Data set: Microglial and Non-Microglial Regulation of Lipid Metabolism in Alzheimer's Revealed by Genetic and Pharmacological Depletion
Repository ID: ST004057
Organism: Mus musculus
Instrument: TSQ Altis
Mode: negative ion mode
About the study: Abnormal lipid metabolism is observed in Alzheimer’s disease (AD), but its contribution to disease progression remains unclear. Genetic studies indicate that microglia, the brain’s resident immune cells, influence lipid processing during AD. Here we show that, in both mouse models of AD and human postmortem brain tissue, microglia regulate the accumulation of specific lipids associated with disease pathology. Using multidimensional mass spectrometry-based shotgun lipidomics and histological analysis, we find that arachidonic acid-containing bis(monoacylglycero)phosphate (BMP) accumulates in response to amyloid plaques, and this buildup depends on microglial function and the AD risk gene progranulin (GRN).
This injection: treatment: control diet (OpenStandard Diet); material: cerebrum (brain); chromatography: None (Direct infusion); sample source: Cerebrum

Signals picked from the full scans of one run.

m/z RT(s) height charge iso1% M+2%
738.3 2 1.0e5 - - -
921.2 2 5.6e4 - - -
722.0 3 7.2e4 - - -
965.1 4 5.4e4 - - -
955.9 4 5.1e4 - - -
681.8 5 9.4e4 - - -
778.0 5 9.0e4 - - -
902.5 5 8.2e4 - - -
680.1 5 8.1e4 - - -
740.6 5 6.8e4 - - -
881.6 5 5.7e4 - - -
847.7 5 4.8e4 - - -
944.5 6 7.5e4 - - -
695.6 6 7.0e4 - - -
645.7 6 6.6e4 - - -
889.1 6 6.0e4 - - -
839.4 6 5.9e4 - - -
809.0 6 5.7e4 - - -
657.1 6 5.7e4 - - -
901.5 6 8.2e4 - - -
939.4 6 8.0e4 - - -
605.7 6 7.3e4 - - -
866.3 6 7.3e4 - - -
943.2 6 6.6e4 - - -
785.9 6 6.4e4 - - -
907.1 6 6.0e4 - - -
984.0 6 6.0e4 - - -
799.8 6 4.7e4 - - -
927.1 6 4.0e4 - - -
659.4 7 8.4e4 - - -
770.3 7 8.3e4 1 50 -
682.7 7 7.7e4 - - -
689.1 7 7.6e4 - - -
804.6 7 7.4e4 - - -
759.1 7 7.3e4 - - -
798.0 7 6.7e4 - - -
733.9 7 6.2e4 - - -
914.8 7 6.2e4 - - -
897.8 7 6.1e4 - - -
676.2 7 6.1e4 - - -
875.6 7 6.0e4 - - -
887.0 7 5.7e4 - - -
843.5 7 5.3e4 - - -
788.8 8 1.1e5 - - -
754.3 8 8.0e4 - - -
618.6 8 7.9e4 - - -
694.2 8 7.5e4 - - -
859.0 8 6.6e4 - - -
813.2 8 6.5e4 - - -
663.4 8 5.2e4 - - -
933.1 8 4.9e4 - - -
963.6 8 4.9e4 - - -
667.1 9 7.5e4 - - -
869.7 9 7.3e4 - - -
905.4 9 7.0e4 - - -
890.1 9 6.6e4 - - -
623.4 9 6.5e4 - - -
915.3 9 6.5e4 - - -
758.1 9 6.4e4 - - -
756.3 9 6.2e4 - - -
994.7 9 5.6e4 - - -
864.0 9 4.8e4 - - -
999.4 9 4.7e4 - - -
931.0 9 4.2e4 - - -
938.9 9 4.1e4 - - -
710.4 10 1.1e5 - - -
612.4 10 7.8e4 - - -
661.2 10 7.6e4 - - -
846.6 10 7.3e4 - - -
739.8 10 6.7e4 - - -
791.8 10 6.5e4 - - -
657.6 10 6.3e4 - - -
853.4 10 6.3e4 - - -
990.9 10 6.2e4 - - -
861.6 10 6.2e4 - - -
934.4 10 6.2e4 - - -
740.9 10 6.0e4 - - -
761.3 10 5.9e4 - - -
829.2 10 5.6e4 - - -
921.8 10 5.1e4 - - -
895.1 10 4.8e4 - - -
933.7 10 4.6e4 - - -
851.6 10 4.6e4 - - -
970.4 10 4.5e4 - - -
620.3 10 8.1e4 - - -
638.9 10 7.7e4 - - -
850.1 10 7.3e4 1 84 -
649.2 10 7.2e4 - - -
654.7 10 7.0e4 - - -
941.5 10 6.7e4 - - -
904.3 10 6.5e4 - - -
601.8 10 5.8e4 - - -
908.7 10 4.9e4 - - -
987.5 10 4.9e4 - - -
655.8 11 7.6e4 - - -
615.1 11 6.5e4 - - -
619.3 11 6.3e4 - - -
810.3 11 6.2e4 - - -
930.6 11 6.2e4 - - -
660.1 11 6.1e4 - - -
